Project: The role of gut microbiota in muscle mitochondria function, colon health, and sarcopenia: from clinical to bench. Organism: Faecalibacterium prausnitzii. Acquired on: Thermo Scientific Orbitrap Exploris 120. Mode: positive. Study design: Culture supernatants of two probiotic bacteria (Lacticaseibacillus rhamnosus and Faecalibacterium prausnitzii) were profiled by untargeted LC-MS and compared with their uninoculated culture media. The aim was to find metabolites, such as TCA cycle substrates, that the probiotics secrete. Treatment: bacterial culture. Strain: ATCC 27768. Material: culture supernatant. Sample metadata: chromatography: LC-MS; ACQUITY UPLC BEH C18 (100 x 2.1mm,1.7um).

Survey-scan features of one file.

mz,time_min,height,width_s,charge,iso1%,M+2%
675.4,4.01,6.1e5,4,-,-,-
649.3,4.01,5.4e5,5,-,-,-
619.9,4.01,5.2e5,3,-,-,-
271.1,4.01,4.7e5,7,-,-,-
1043.5,4.01,3.2e5,6,-,-,-
481.7,4.01,2.3e5,4,-,-,-
509.3,4.01,2.3e5,5,-,-,-
757.4,4.02,2.1e6,4,1,31,-
325.0,4.02,1.3e6,3,-,-,-
78.5,4.02,7.7e5,3,-,-,-
572.3,4.02,6.6e5,5,-,-,-
494.3,4.02,6.1e5,8,-,-,-
70.1,4.02,4.5e5,4,-,-,-
779.4,4.02,4.2e5,3,-,-,-
397.3,4.02,4.1e5,7,-,-,-
325.7,4.02,3.4e5,7,-,-,-
680.3,4.02,3.3e5,5,-,-,-
740.3,4.02,3.3e5,4,-,-,-
838.9,4.02,3.0e5,4,-,-,-
366.1,4.02,2.8e5,6,-,-,-
550.3,4.02,2.0e5,7,-,-,-
680.8,4.02,2.0e5,5,-,-,-
527.3,4.03,2.5e6,3,1,26,-
221.1,4.03,2.4e6,3,-,-,-
611.3,4.03,2.3e6,4,-,-,-
878.4,4.03,1.9e6,3,1,46,-
346.2,4.03,1.2e6,3,-,-,-
436.2,4.03,8.7e5,7,-,-,-
791.4,4.03,7.0e5,4,-,-,-
815.4,4.03,5.9e5,3,1,50,-
801.4,4.03,5.1e5,3,-,-,-
838.4,4.03,4.4e5,5,1,50,-
699.3,4.03,4.3e5,7,-,-,-
1050.5,4.03,4.2e5,5,1,44,-
817.0,4.03,3.0e5,5,-,-,-
228.2,4.03,2.4e5,7,-,-,-
376.2,4.04,3.1e6,4,1,29,-
289.1,4.04,1.5e6,3,-,-,-
345.2,4.04,1.4e6,3,-,-,-
456.2,4.04,1.2e6,3,-,-,-
72.1,4.04,9.2e5,3,-,-,-
610.3,4.04,7.5e5,3,-,-,-
726.3,4.04,4.9e5,3,-,-,-
544.3,4.04,4.9e5,5,-,-,-
399.2,4.04,4.4e5,4,-,-,-
957.5,4.04,4.1e5,5,-,-,-
398.2,4.04,2.4e5,4,-,-,-
195.1,4.04,2.1e5,7,-,-,-
275.1,4.05,3.4e6,5,-,-,-
414.2,4.05,3.0e6,3,-,-,-
587.8,4.05,2.9e6,3,-,-,-
317.2,4.05,1.7e6,7,-,-,-
1151.6,4.05,1.6e6,4,1,61,23
414.7,4.05,1.5e6,3,-,-,-
585.3,4.05,1.5e6,7,-,-,-
485.3,4.05,1.4e6,4,-,-,-
557.3,4.05,1.3e6,3,1,29,-
332.1,4.05,1.1e6,3,-,-,-
473.2,4.05,9.2e5,11,-,-,-
444.3,4.05,8.3e5,7,-,-,-
302.1,4.05,7.2e5,4,-,-,-
457.3,4.05,6.6e5,4,-,-,-
1027.5,4.05,6.5e5,5,1,46,-
480.2,4.05,5.1e5,5,-,-,-
827.4,4.05,4.7e5,3,-,-,-
704.9,4.05,4.4e5,5,-,-,-
703.3,4.05,3.2e5,4,-,-,-
777.4,4.05,2.9e5,4,1,78,-
773.4,4.05,2.1e5,3,-,-,-
359.2,4.06,3.3e6,5,-,-,-
535.2,4.06,3.2e6,3,1,25,-
418.1,4.06,2.7e6,5,-,-,-
361.2,4.06,2.3e6,3,-,-,-
582.8,4.06,2.1e6,4,-,-,-
517.3,4.06,1.8e6,3,-,-,-
227.7,4.06,1.2e6,6,-,-,-
211.1,4.06,1.0e6,4,-,-,-
440.1,4.06,9.4e5,3,-,-,-
176.1,4.06,9.2e5,4,-,-,-
609.3,4.06,8.4e5,8,-,-,-
470.2,4.06,8.1e5,3,-,-,-
728.3,4.06,7.2e5,4,1,34,-
1027.0,4.06,6.7e5,5,1,91,-
273.1,4.06,5.2e5,6,-,-,-
652.8,4.06,5.0e5,3,-,-,-
426.2,4.06,4.8e5,7,-,-,-
187.1,4.06,4.5e5,3,-,-,-
217.1,4.06,4.3e5,6,-,-,-
705.4,4.06,4.2e5,3,-,-,-
993.5,4.06,4.0e5,4,-,-,-
685.7,4.06,3.8e5,6,-,-,-
488.2,4.06,3.4e5,5,-,-,-
1021.5,4.06,3.2e5,5,-,-,-
326.2,4.06,3.2e5,5,-,-,-
159.1,4.06,3.1e5,3,-,-,-
567.3,4.06,2.6e5,7,-,-,-
566.8,4.06,2.2e5,7,-,-,-
595.8,4.06,1.9e5,3,-,-,-
943.5,4.07,3.1e6,3,1,41,-
375.2,4.07,3.0e6,3,-,-,-
227.1,4.07,2.8e6,3,-,-,-
687.4,4.07,2.0e6,5,1,34,-
307.1,4.07,1.0e6,4,-,-,-
460.3,4.07,9.8e5,7,-,-,-
468.3,4.07,7.6e5,5,1,26,-
459.2,4.07,7.5e5,4,-,-,-
965.5,4.07,7.1e5,3,1,63,-
474.3,4.07,6.1e5,8,-,-,-
382.2,4.07,5.9e5,5,-,-,-
808.4,4.07,5.4e5,5,-,-,-
300.2,4.07,5.1e5,5,-,-,-
549.3,4.07,4.9e5,3,-,-,-
689.9,4.07,4.9e5,3,-,-,-
694.4,4.07,4.6e5,3,-,-,-
934.5,4.07,4.0e5,7,-,-,-
299.1,4.07,2.9e5,4,-,-,-
771.4,4.07,2.9e5,7,-,-,-
934.0,4.07,2.5e5,7,-,-,-
436.7,4.07,2.1e5,3,-,-,-
294.6,4.07,1.9e5,3,-,-,-
413.2,4.09,3.3e6,5,-,-,-
463.2,4.09,2.6e6,3,-,-,-
700.3,4.09,1.7e6,3,1,41,-
447.2,4.09,1.3e6,4,-,-,-
173.1,4.09,1.3e6,3,-,-,-
213.1,4.09,1.1e6,5,-,-,-
600.3,4.09,1.0e6,3,-,-,-
261.1,4.09,9.5e5,7,-,-,-
312.2,4.09,8.0e5,3,-,-,-
401.2,4.09,7.6e5,3,-,-,-
733.3,4.09,6.6e5,4,1,65,-
635.3,4.09,5.9e5,3,1,31,-
412.2,4.09,5.6e5,5,-,-,-
807.4,4.09,5.6e5,3,-,-,-
363.1,4.09,5.2e5,6,-,-,-
652.3,4.09,4.4e5,5,-,-,-
409.2,4.09,4.4e5,4,-,-,-
751.9,4.09,3.5e5,4,-,-,-
147.1,4.09,3.3e5,3,-,-,-
632.9,4.09,2.5e5,3,-,-,-
694.9,4.09,2.4e5,6,-,-,-
146.1,4.09,2.2e5,44,-,-,-
315.2,4.10,2.8e6,3,1,30,-
844.4,4.10,2.7e6,3,1,41,9
530.2,4.10,1.6e6,4,1,33,-
433.2,4.10,1.1e6,8,-,-,-
394.1,4.10,1.1e6,3,-,-,-
682.9,4.10,7.7e5,5,1,31,-
72.6,4.10,7.2e5,3,-,-,-
534.2,4.10,7.1e5,7,-,-,-
794.4,4.10,5.6e5,4,1,40,-
794.9,4.10,4.8e5,5,-,-,-
234.6,4.10,3.7e5,6,-,-,-
752.4,4.10,2.9e5,4,-,-,-
743.4,4.10,2.3e5,8,-,-,-
404.1,4.11,8.6e5,3,-,-,-
292.1,4.11,5.7e5,4,-,-,-
463.6,4.11,4.7e5,7,-,-,-
769.4,4.11,4.1e5,5,-,-,-
639.4,4.11,3.7e5,9,-,-,-
605.8,4.11,2.1e5,5,-,-,-
381.1,4.12,2.0e6,4,-,-,-
293.1,4.12,1.4e6,3,-,-,-
333.1,4.12,7.7e5,3,-,-,-
72.1,4.12,6.9e5,45,-,-,-
323.7,4.12,6.4e5,5,-,-,-
192.1,4.12,6.1e5,3,-,-,-
308.2,4.12,3.7e5,4,-,-,-
178.1,4.12,3.6e5,5,-,-,-
423.2,4.12,3.2e5,3,-,-,-
212.1,4.12,2.5e5,3,-,-,-
750.9,4.12,2.1e5,10,-,-,-
282.1,4.12,2.0e5,5,-,-,-
501.2,4.13,2.3e6,3,-,-,-
276.1,4.13,2.1e6,3,-,-,-
341.2,4.13,1.7e6,3,-,-,-
529.3,4.13,1.4e6,3,-,-,-
719.3,4.13,1.0e6,3,1,38,-
542.2,4.13,4.7e5,5,-,-,-
568.3,4.13,4.5e5,6,-,-,-
334.2,4.13,4.3e5,4,-,-,-
628.3,4.13,3.8e5,6,-,-,-
744.4,4.13,3.5e5,3,1,50,-
621.3,4.13,2.4e5,5,-,-,-
877.4,4.13,2.1e5,5,-,-,-
588.8,4.13,2.1e5,8,-,-,-
742.9,4.13,2.0e5,3,-,-,-
414.2,4.14,2.8e6,3,-,-,-
735.3,4.14,1.4e6,3,1,30,-
383.2,4.14,1.3e6,3,-,-,-
560.2,4.14,1.2e6,3,-,-,-
247.1,4.14,1.1e6,3,-,-,-
411.2,4.14,9.9e5,5,-,-,-
442.2,4.14,6.2e5,3,-,-,-
548.3,4.14,5.8e5,3,-,-,-
445.2,4.14,5.5e5,4,-,-,-
787.4,4.14,5.0e5,5,-,-,-
793.4,4.14,4.7e5,3,-,-,-
853.4,4.14,4.4e5,4,-,-,-
885.4,4.14,3.2e5,4,-,-,-
